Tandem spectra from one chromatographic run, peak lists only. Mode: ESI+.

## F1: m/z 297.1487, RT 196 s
	(99.045 11)
	(107.050 45)
	(107.087 11)
	(111.079 12)
	(127.077 12)
	(133.064 36)
	(177.090 11)
	(195.137 13)
	(203.083 11)
	(211.076 20)
	(223.079 16)
	(223.107 16)
	(233.093 20)
	(237.092 43)
	(251.109 14)
	(261.129 16)
	(263.130 12)
	(263.199 14)
	(279.139 100)
	(280.142 24)
	(281.172 16)
	(297.145 57)

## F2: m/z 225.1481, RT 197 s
	(93.073 35)
	(95.051 32)
	(97.068 32)
	(99.045 55)
	(99.080 32)
	(127.113 33)
	(137.097 37)
	(141.090 35)
	(149.100 62)
	(150.037 35)
	(151.113 38)
	(163.029 32)
	(164.076 37)
	(179.108 53)
	(189.129 32)
	(191.106 53)
	(192.069 39)
	(207.136 92)
	(208.149 37)
	(209.115 50)
	(209.157 91)
	(225.145 100)

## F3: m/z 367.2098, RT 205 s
	(105.033 5)
	(149.061 6)
	(178.999 6)
	(233.114 7)
	(233.119 7)
	(236.086 6)
	(251.130 25)
	(252.127 5)
	(259.087 5)
	(261.111 5)
	(263.101 11)
	(264.078 6)
	(265.137 6)
	(282.086 5)
	(291.157 5)
	(294.136 5)
	(309.168 6)
	(349.198 10)
	(350.197 7)
	(365.140 13)
	(365.196 22)
	(367.211 100)

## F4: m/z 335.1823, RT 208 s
	(95.089 7)
	(99.044 7)
	(99.068 7)
	(144.108 6)
	(145.122 7)
	(147.049 8)
	(149.061 12)
	(172.079 6)
	(177.023 7)
	(177.049 7)
	(179.092 7)
	(187.087 7)
	(187.108 8)
	(195.109 6)
	(229.074 6)
	(230.073 11)
	(313.102 7)
	(320.172 7)
	(324.675 7)
	(327.837 7)
	(333.175 9)
	(335.182 100)

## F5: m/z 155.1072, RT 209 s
	(79.872 17)
	(85.064 24)
	(91.055 23)
	(97.996 27)
	(105.034 98)
	(108.088 18)
	(109.101 100)
	(110.117 18)
	(113.960 28)
	(113.975 21)
	(115.047 24)
	(119.084 43)
	(131.914 21)
	(131.976 18)
	(136.054 28)
	(137.092 19)
	(141.051 26)
	(143.034 20)
	(145.018 29)
	(145.057 22)
	(152.042 25)
	(155.104 62)

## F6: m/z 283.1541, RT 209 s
	(101.059 31)
	(105.037 31)
	(139.076 33)
	(141.095 25)
	(147.117 24)
	(165.092 47)
	(167.075 29)
	(181.125 26)
	(181.160 24)
	(183.103 28)
	(185.112 24)
	(205.123 36)
	(223.136 26)
	(228.103 27)
	(234.085 25)
	(247.137 59)
	(247.170 37)
	(249.147 52)
	(265.144 34)
	(266.153 45)
	(266.209 30)
	(283.151 100)

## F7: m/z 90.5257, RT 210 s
	(79.023 10)
	(79.063 18)
	(88.025 100)
	(88.524 25)

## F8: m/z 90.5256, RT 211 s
	(79.020 45)
	(79.055 6)
	(79.080 28)
	(87.984 15)
	(88.023 100)

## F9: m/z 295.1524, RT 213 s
	(91.056 8)
	(109.064 8)
	(121.071 7)
	(125.097 9)
	(139.112 8)
	(158.096 7)
	(175.150 7)
	(178.122 6)
	(191.111 10)
	(191.986 6)
	(202.159 6)
	(209.119 7)
	(219.131 10)
	(241.176 7)
	(243.138 8)
	(247.125 8)
	(253.137 7)
	(277.142 6)
	(277.189 9)
	(293.161 10)
	(293.218 6)
	(295.152 100)

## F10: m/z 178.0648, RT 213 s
	(82.033 14)
	(107.050 43)
	(116.005 14)
	(121.032 15)
	(121.107 14)
	(125.028 14)
	(131.087 15)
	(133.036 20)
	(135.082 17)
	(136.052 17)
	(145.055 12)
	(155.993 19)
	(159.969 15)
	(160.077 15)
	(163.003 15)
	(163.085 19)
	(166.066 30)
	(169.059 65)
	(175.089 16)
	(178.066 100)

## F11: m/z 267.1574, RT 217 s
	(83.088 9)
	(91.056 11)
	(98.989 9)
	(105.073 10)
	(119.079 9)
	(127.075 9)
	(159.068 11)
	(161.158 10)
	(169.049 16)
	(175.094 10)
	(185.091 10)
	(193.092 9)
	(207.153 10)
	(209.116 17)
	(212.096 10)
	(220.142 10)
	(231.137 10)
	(240.125 11)
	(249.146 14)
	(258.064 9)
	(258.096 11)
	(267.156 100)

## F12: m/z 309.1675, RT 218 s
	(85.072 12)
	(99.042 27)
	(107.083 14)
	(121.102 19)
	(135.081 12)
	(150.100 13)
	(159.115 12)
	(161.095 22)
	(191.103 14)
	(207.033 12)
	(209.156 15)
	(212.093 12)
	(227.165 12)
	(265.177 11)
	(267.101 32)
	(275.196 12)
	(277.120 12)
	(291.159 14)
	(291.194 20)
	(292.163 18)
	(293.212 28)
	(309.169 100)

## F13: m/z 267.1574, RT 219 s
	(83.055 10)
	(95.087 13)
	(101.062 18)
	(104.026 10)
	(131.053 10)
	(139.055 10)
	(146.111 9)
	(149.058 29)
	(151.075 12)
	(170.058 16)
	(173.106 12)
	(180.070 11)
	(181.077 10)
	(183.111 11)
	(217.170 10)
	(233.151 14)
	(249.113 14)
	(249.144 19)
	(249.183 15)
	(256.116 10)
	(262.143 10)
	(267.159 100)

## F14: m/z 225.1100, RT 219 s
	(85.066 20)
	(97.062 21)
	(99.048 27)
	(105.033 36)
	(109.066 21)
	(109.105 33)
	(123.082 20)
	(133.108 22)
	(139.048 21)
	(146.072 22)
	(151.108 20)
	(157.048 25)
	(160.092 21)
	(179.113 20)
	(204.100 22)
	(205.084 23)
	(207.103 23)
	(207.136 24)
	(209.153 32)
	(215.095 24)
	(216.113 28)
	(225.113 100)

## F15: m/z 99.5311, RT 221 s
	(82.011 28)
	(88.023 100)
	(91.018 100)

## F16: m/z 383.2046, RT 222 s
	(80.021 21)
	(123.041 20)
	(163.078 35)
	(171.069 21)
	(177.089 29)
	(185.035 24)
	(226.087 21)
	(226.120 26)
	(236.124 21)
	(240.143 20)
	(252.107 23)
	(286.104 20)
	(300.124 23)
	(321.164 21)
	(349.202 24)
	(351.210 28)
	(365.156 21)
	(365.182 27)
	(381.070 21)
	(381.188 55)
	(381.224 36)
	(383.202 100)

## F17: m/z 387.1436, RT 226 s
	(137.095 56)
	(162.028 46)
	(167.070 59)
	(167.108 49)
	(173.080 56)
	(181.088 47)
	(197.089 45)
	(234.070 50)
	(293.083 47)
	(305.077 87)
	(307.093 48)
	(337.109 89)
	(338.107 52)
	(351.122 100)
	(351.213 58)
	(355.110 57)
	(357.128 56)
	(367.218 63)
	(369.134 92)
	(370.255 66)
	(385.210 66)
	(387.139 78)

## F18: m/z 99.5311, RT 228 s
	(88.020 81)
	(97.025 100)

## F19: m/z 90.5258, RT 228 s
	(79.016 50)
	(79.131 18)
	(79.251 12)
	(80.271 37)
	(80.454 20)
	(87.002 52)
	(88.023 100)
	(90.526 48)

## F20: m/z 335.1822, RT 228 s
	(95.049 19)
	(97.066 19)
	(121.102 24)
	(122.109 18)
	(143.108 19)
	(150.065 34)
	(179.105 29)
	(194.055 20)
	(195.112 18)
	(195.140 22)
	(199.025 20)
	(201.126 28)
	(203.107 21)
	(247.104 20)
	(249.124 20)
	(252.085 24)
	(255.130 21)
	(295.161 21)
	(300.153 19)
	(301.139 25)
	(333.168 47)
	(335.183 100)

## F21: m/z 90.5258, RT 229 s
	(79.016 47)
	(88.022 100)
	(88.106 20)
	(88.524 33)
	(88.635 14)

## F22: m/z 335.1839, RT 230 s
	(107.048 5)
	(109.101 5)
	(113.062 5)
	(123.086 5)
	(129.100 5)
	(193.073 4)
	(213.166 4)
	(234.076 4)
	(236.109 4)
	(237.105 4)
	(239.079 4)
	(239.115 4)
	(248.102 5)
	(268.041 4)
	(269.077 5)
	(269.123 4)
	(305.146 5)
	(313.120 5)
	(319.207 5)
	(333.165 5)
	(333.191 5)
	(335.183 100)

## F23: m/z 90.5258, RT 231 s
	(79.017 26)
	(87.506 19)
	(88.024 100)
	(88.081 9)

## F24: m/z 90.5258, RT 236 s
	(79.016 59)
	(79.101 15)
	(88.022 100)
	(88.052 24)

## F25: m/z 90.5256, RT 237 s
	(79.018 99)
	(88.025 100)

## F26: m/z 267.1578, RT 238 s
	(93.067 18)
	(95.050 33)
	(105.029 17)
	(109.066 18)
	(121.100 17)
	(127.082 23)
	(135.121 18)
	(163.029 19)
	(171.064 19)
	(191.155 20)
	(192.091 19)
	(195.140 21)
	(214.101 19)
	(221.170 23)
	(226.069 18)
	(231.113 20)
	(245.120 17)
	(248.107 20)
	(249.144 28)
	(250.123 19)
	(259.107 19)
	(267.158 100)

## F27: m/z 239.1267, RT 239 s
	(105.035 22)
	(117.087 21)
	(123.084 12)
	(125.095 12)
	(133.087 13)
	(133.103 12)
	(145.062 12)
	(148.035 12)
	(163.078 27)
	(171.064 11)
	(183.046 12)
	(185.053 16)
	(194.062 13)
	(195.042 11)
	(195.103 11)
	(200.075 12)
	(206.064 13)
	(215.081 27)
	(223.124 11)
	(223.158 11)
	(229.119 14)
	(239.124 100)

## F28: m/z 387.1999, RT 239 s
	(91.052 57)
	(99.079 82)
	(123.119 57)
	(125.062 57)
	(149.099 59)
	(149.147 66)
	(153.096 100)
	(155.123 60)
	(175.152 59)
	(179.105 88)
	(191.114 84)
	(193.129 57)
	(215.150 57)
	(275.161 58)
	(349.212 59)
	(351.217 83)
	(367.127 71)
	(369.180 85)
	(369.266 90)
	(370.231 77)
	(385.227 84)
	(385.279 66)

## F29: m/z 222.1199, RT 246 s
	(94.061 24)
	(98.977 23)
	(105.033 44)
	(123.077 28)
	(145.108 21)
	(152.114 20)
	(161.066 22)
	(163.021 21)
	(163.075 42)
	(164.120 20)
	(166.059 23)
	(169.103 27)
	(172.076 20)
	(181.082 40)
	(198.103 20)
	(203.115 22)
	(210.102 25)
	(211.081 20)
	(212.096 22)
	(213.095 23)
	(213.112 46)
	(222.119 100)

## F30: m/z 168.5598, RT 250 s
	(92.057 10)
	(105.034 100)
	(110.065 9)
	(111.046 7)
	(113.009 9)
	(115.006 8)
	(126.091 11)
	(133.018 19)
	(141.124 14)
	(142.082 7)
	(147.064 12)
	(148.047 11)
	(148.988 10)
	(149.006 10)
	(151.025 9)
	(151.111 14)
	(155.039 12)
	(157.052 47)
	(157.991 8)
	(160.990 11)
	(166.058 41)
	(167.034 7)

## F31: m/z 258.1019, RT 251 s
	(105.032 12)
	(106.036 3)
	(117.000 3)
	(117.092 5)
	(155.036 3)
	(160.992 15)
	(163.076 7)
	(164.080 14)
	(173.047 4)
	(179.001 11)
	(180.010 3)
	(189.020 2)
	(191.057 3)
	(197.012 14)
	(197.083 11)
	(206.089 6)
	(209.068 6)
	(215.023 7)
	(239.127 3)
	(240.133 4)
	(241.131 2)
	(258.102 100)

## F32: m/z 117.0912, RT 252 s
	(99.044 100)
	(99.080 65)

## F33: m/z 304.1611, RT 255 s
	(83.085 61)
	(107.083 32)
	(160.990 86)
	(178.999 34)
	(180.006 31)
	(193.109 38)
	(197.009 37)
	(219.099 81)
	(221.099 33)
	(225.099 39)
	(229.075 48)
	(232.086 32)
	(233.093 45)
	(245.111 78)
	(246.112 33)
	(247.085 49)
	(269.104 39)
	(286.146 50)
	(287.113 99)
	(295.084 70)
	(295.151 79)
	(304.157 100)

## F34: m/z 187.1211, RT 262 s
	(94.073 23)
	(99.078 33)
	(105.033 23)
	(108.093 23)
	(127.075 30)
	(127.095 27)
	(129.100 27)
	(138.023 29)
	(145.110 24)
	(153.065 29)
	(155.111 23)
	(163.075 24)
	(163.118 33)
	(169.121 46)
	(170.121 26)
	(170.139 29)
	(172.056 30)
	(173.095 23)
	(175.126 23)
	(184.029 31)
	(184.107 33)
	(187.118 100)

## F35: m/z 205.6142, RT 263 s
	(87.049 28)
	(105.033 26)
	(106.033 25)
	(125.119 27)
	(129.069 42)
	(134.047 25)
	(138.044 30)
	(140.061 31)
	(149.052 25)
	(152.065 34)
	(163.069 26)
	(165.134 49)
	(170.092 25)
	(176.097 77)
	(179.073 45)
	(183.154 28)
	(185.101 100)
	(186.106 25)
	(193.073 26)
	(194.106 69)
	(195.054 31)
	(203.111 90)

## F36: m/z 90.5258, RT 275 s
	(79.017 46)
	(79.517 49)
	(81.523 32)
	(88.025 100)
	(88.044 24)
	(88.481 19)
	(88.524 37)
	(90.522 38)

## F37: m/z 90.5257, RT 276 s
	(79.018 52)
	(80.016 5)
	(88.022 100)

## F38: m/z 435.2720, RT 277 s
	(161.138 5)
	(163.072 5)
	(171.102 5)
	(181.128 8)
	(215.135 8)
	(217.146 6)
	(227.127 11)
	(245.141 6)
	(284.164 5)
	(298.164 5)
	(339.204 7)
	(349.200 7)
	(393.134 5)
	(397.485 5)
	(399.224 5)
	(412.421 5)
	(415.230 8)
	(417.229 5)
	(417.255 9)
	(433.220 13)
	(433.259 19)
	(435.271 100)

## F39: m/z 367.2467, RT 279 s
	(93.067 55)
	(125.095 38)
	(131.084 38)
	(136.956 36)
	(149.094 44)
	(177.089 38)
	(180.992 74)
	(211.069 36)
	(213.105 49)
	(221.155 44)
	(245.185 35)
	(275.203 81)
	(315.146 44)
	(325.174 56)
	(325.662 36)
	(331.228 56)
	(347.663 36)
	(349.239 43)
	(351.245 37)
	(365.134 96)
	(365.188 87)
	(365.233 100)

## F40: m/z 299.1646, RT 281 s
	(107.050 100)
	(108.052 23)
	(125.096 5)
	(133.066 12)
	(185.096 4)
	(187.115 5)
	(257.242 6)
	(280.203 4)
	(280.238 6)
	(281.159 5)
	(281.211 4)
	(283.183 5)

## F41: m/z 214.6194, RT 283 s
	(112.086 32)
	(127.059 37)
	(151.150 52)
	(153.089 33)
	(161.060 47)
	(168.004 32)
	(178.129 37)
	(179.143 31)
	(184.080 35)
	(185.094 36)
	(192.116 49)
	(193.100 66)
	(194.104 70)
	(195.139 60)
	(197.093 40)
	(197.168 45)
	(203.067 44)
	(203.117 100)
	(203.141 54)
	(204.117 39)
	(211.089 42)
	(211.112 36)

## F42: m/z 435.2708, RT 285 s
	(111.113 5)
	(151.120 6)
	(161.098 5)
	(189.110 7)
	(195.098 6)
	(205.135 5)
	(225.111 5)
	(227.126 18)
	(228.131 6)
	(229.156 7)
	(249.141 8)
	(250.152 6)
	(277.143 7)
	(285.174 6)
	(335.181 7)
	(367.172 6)
	(377.234 6)
	(399.233 8)
	(420.272 8)
	(433.217 7)
	(433.257 18)
	(435.271 100)

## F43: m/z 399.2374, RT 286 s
	(109.060 35)
	(125.094 37)
	(150.054 26)
	(193.120 42)
	(193.162 33)
	(209.114 45)
	(211.137 53)
	(211.175 27)
	(227.132 100)
	(229.144 35)
	(235.111 26)
	(267.085 33)
	(307.185 27)
	(365.261 38)
	(379.251 49)
	(381.225 46)
	(383.248 36)
	(392.188 27)
	(397.185 31)
	(397.227 32)
	(397.253 54)
	(399.235 74)

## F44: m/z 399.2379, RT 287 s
	(92.057 51)
	(133.111 42)
	(171.100 68)
	(173.118 46)
	(183.134 56)
	(189.108 41)
	(209.116 51)
	(211.130 52)
	(213.191 38)
	(227.128 81)
	(243.119 40)
	(255.144 43)
	(285.136 39)
	(305.208 43)
	(307.192 43)
	(319.125 43)
	(365.225 39)
	(369.164 46)
	(379.247 97)
	(383.246 67)
	(397.265 51)
	(399.238 100)

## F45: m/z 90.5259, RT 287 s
	(78.829 50)
	(79.018 40)
	(81.526 56)
	(86.691 15)
	(87.630 11)
	(88.024 100)
	(90.524 46)

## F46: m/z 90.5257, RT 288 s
	(79.018 100)
	(79.796 6)
	(80.381 21)
	(81.840 23)
	(85.950 27)
	(88.022 88)
	(88.530 39)
	(90.527 48)

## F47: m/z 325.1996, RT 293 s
	(95.084 48)
	(119.087 39)
	(125.096 39)
	(137.097 35)
	(141.089 41)
	(155.108 48)
	(167.154 39)
	(187.116 42)
	(191.106 99)
	(191.149 50)
	(193.123 35)
	(209.119 42)
	(243.176 39)
	(261.183 43)
	(262.162 36)
	(263.201 40)
	(264.750 35)
	(289.183 59)
	(291.194 86)
	(307.191 100)
	(309.198 42)
	(325.200 90)

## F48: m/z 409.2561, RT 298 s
	(115.075 9)
	(125.103 11)
	(135.080 9)
	(139.078 10)
	(179.100 8)
	(189.126 9)
	(209.121 13)
	(231.146 8)
	(232.139 9)
	(261.141 8)
	(265.124 8)
	(272.122 8)
	(299.205 8)
	(369.886 9)
	(371.172 8)
	(371.210 12)
	(375.314 12)
	(391.250 13)
	(393.275 8)
	(395.214 8)
	(407.238 19)
	(409.256 100)

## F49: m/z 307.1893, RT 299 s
	(109.102 38)
	(123.076 37)
	(137.059 39)
	(139.072 41)
	(167.149 45)
	(199.030 37)
	(201.132 37)
	(217.041 37)
	(227.057 100)
	(227.134 43)
	(227.182 39)
	(247.156 43)
	(251.085 41)
	(255.096 40)
	(267.113 41)
	(273.100 40)
	(273.185 45)
	(286.141 40)
	(289.184 89)
	(291.193 98)
	(298.156 42)
	(305.164 48)

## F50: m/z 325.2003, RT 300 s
	(109.065 40)
	(109.099 34)
	(123.084 39)
	(123.119 35)
	(131.084 38)
	(135.087 32)
	(137.098 31)
	(139.072 30)
	(149.060 31)
	(157.095 32)
	(165.135 30)
	(192.118 30)
	(233.191 34)
	(234.136 29)
	(283.136 29)
	(291.194 82)
	(297.140 32)
	(305.135 29)
	(306.162 33)
	(307.191 55)
	(309.207 100)
	(323.186 32)

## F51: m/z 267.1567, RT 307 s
	(95.090 8)
	(101.077 8)
	(111.113 9)
	(121.107 9)
	(130.980 9)
	(139.072 9)
	(149.132 9)
	(171.035 9)
	(172.097 9)
	(178.172 9)
	(179.118 10)
	(179.146 9)
	(223.167 8)
	(224.062 9)
	(225.116 9)
	(227.093 9)
	(229.080 8)
	(247.094 9)
	(249.145 11)
	(251.163 9)
	(251.198 12)
	(267.155 100)

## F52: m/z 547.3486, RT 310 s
	(125.096 41)
	(143.105 26)
	(171.102 51)
	(213.118 21)
	(233.081 32)
	(245.136 33)
	(261.114 30)
	(279.161 24)
	(333.178 23)
	(335.216 40)
	(337.105 49)
	(353.198 21)
	(359.246 33)
	(369.222 23)
	(371.242 26)
	(385.243 22)
	(387.241 100)
	(433.249 28)
	(511.320 33)
	(529.343 30)
	(530.349 26)
	(545.353 27)

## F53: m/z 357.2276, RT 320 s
	(81.069 13)
	(105.035 15)
	(121.028 14)
	(125.093 24)
	(127.115 13)
	(149.060 30)
	(163.075 34)
	(164.088 12)
	(167.103 18)
	(179.070 100)
	(183.137 13)
	(185.115 12)
	(213.924 12)
	(321.237 15)
	(323.220 17)
	(324.146 13)
	(325.145 15)
	(339.254 15)
	(341.231 15)
	(354.069 12)
	(355.278 17)
	(357.229 70)

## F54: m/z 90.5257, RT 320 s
	(77.999 95)
	(88.020 70)
	(90.526 100)

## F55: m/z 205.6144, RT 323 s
	(92.040 44)
	(123.124 40)
	(131.096 39)
	(133.100 44)
	(136.047 52)
	(139.051 46)
	(149.101 64)
	(152.060 51)
	(152.080 45)
	(161.061 50)
	(167.090 78)
	(170.090 54)
	(173.085 47)
	(176.098 100)
	(185.023 47)
	(185.101 84)
	(186.104 47)
	(194.111 59)
	(195.045 46)
	(195.117 50)
	(202.088 41)
	(203.107 48)

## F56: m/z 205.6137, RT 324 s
	(95.088 69)
	(107.082 65)
	(117.058 51)
	(127.082 64)
	(129.098 49)
	(143.062 50)
	(144.061 67)
	(152.059 70)
	(158.076 59)
	(163.118 49)
	(167.093 53)
	(171.105 69)
	(183.006 50)
	(185.101 56)
	(185.110 49)
	(185.116 67)
	(186.096 59)
	(194.106 100)
	(195.051 51)
	(195.115 54)
	(204.074 51)
	(204.113 49)

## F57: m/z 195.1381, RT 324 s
	(81.068 78)
	(83.050 37)
	(95.047 64)
	(95.082 98)
	(105.037 40)
	(107.084 73)
	(123.115 42)
	(132.049 51)
	(135.115 56)
	(136.086 39)
	(148.088 45)
	(149.131 56)
	(154.085 39)
	(164.092 41)
	(165.071 45)
	(167.070 100)
	(167.813 57)
	(183.092 37)
	(185.069 43)
	(185.104 96)
	(188.089 51)
	(195.141 64)

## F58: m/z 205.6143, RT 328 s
	(81.035 24)
	(97.981 31)
	(105.034 87)
	(109.027 27)
	(112.990 27)
	(123.046 29)
	(131.005 26)
	(147.042 37)
	(149.077 32)
	(150.981 30)
	(152.055 24)
	(160.993 25)
	(161.065 26)
	(172.113 29)
	(177.096 25)
	(178.999 49)
	(185.102 100)
	(190.074 27)
	(194.111 58)
	(195.050 49)
	(197.015 40)
	(203.112 56)

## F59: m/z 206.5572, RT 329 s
	(105.033 100)
	(106.037 27)
	(107.085 17)
	(121.065 25)
	(148.078 12)
	(160.990 13)
	(161.110 12)
	(162.000 21)
	(165.125 14)
	(171.113 15)
	(175.013 17)
	(179.000 35)
	(186.049 20)
	(187.152 14)
	(189.135 10)
	(195.049 91)
	(195.073 15)
	(195.120 17)
	(197.012 43)
	(197.044 13)
	(204.056 40)
	(205.013 9)

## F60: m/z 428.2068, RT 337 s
	(81.066 5)
	(99.048 4)
	(112.024 5)
	(114.092 100)
	(115.092 9)
	(116.047 5)
	(133.063 5)
	(133.098 7)
	(149.059 13)
	(150.068 7)
	(153.129 4)
	(159.119 6)
	(169.103 5)
	(174.122 5)
	(179.143 5)
	(211.124 5)
	(263.122 6)
	(270.141 5)
	(279.249 5)
	(372.311 5)
	(425.169 5)
	(426.165 11)

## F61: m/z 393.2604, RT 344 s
	(85.070 14)
	(111.046 12)
	(129.055 10)
	(137.058 10)
	(137.103 10)
	(153.102 10)
	(167.139 14)
	(195.065 18)
	(201.123 14)
	(217.088 11)
	(221.176 9)
	(222.185 10)
	(275.245 10)
	(281.252 11)
	(303.236 11)
	(328.164 11)
	(334.169 12)
	(341.125 10)
	(378.328 10)
	(391.166 12)
	(391.243 43)
	(393.261 100)

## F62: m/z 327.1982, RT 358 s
	(81.072 34)
	(91.053 42)
	(95.084 35)
	(105.032 30)
	(121.099 28)
	(125.102 28)
	(125.128 28)
	(133.095 30)
	(142.098 31)
	(149.062 72)
	(156.991 37)
	(163.077 82)
	(185.027 26)
	(191.147 33)
	(285.277 26)
	(291.237 31)
	(293.208 35)
	(293.257 27)
	(308.264 33)
	(309.236 35)
	(325.203 32)
	(327.197 100)

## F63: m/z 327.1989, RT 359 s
	(91.053 69)
	(105.030 28)
	(107.082 27)
	(125.095 99)
	(127.075 50)
	(133.100 36)
	(139.999 29)
	(141.090 32)
	(153.094 30)
	(155.106 34)
	(171.144 32)
	(181.119 28)
	(201.162 28)
	(224.078 28)
	(279.106 55)
	(291.160 28)
	(293.208 63)
	(294.220 28)
	(307.266 38)
	(314.154 34)
	(325.205 29)
	(327.202 100)

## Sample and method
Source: Homo sapiens
MS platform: maXis (Bruker Daltonics maXis series)
Preparation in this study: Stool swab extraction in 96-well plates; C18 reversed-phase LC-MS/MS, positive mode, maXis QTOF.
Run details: material: human stool
Study: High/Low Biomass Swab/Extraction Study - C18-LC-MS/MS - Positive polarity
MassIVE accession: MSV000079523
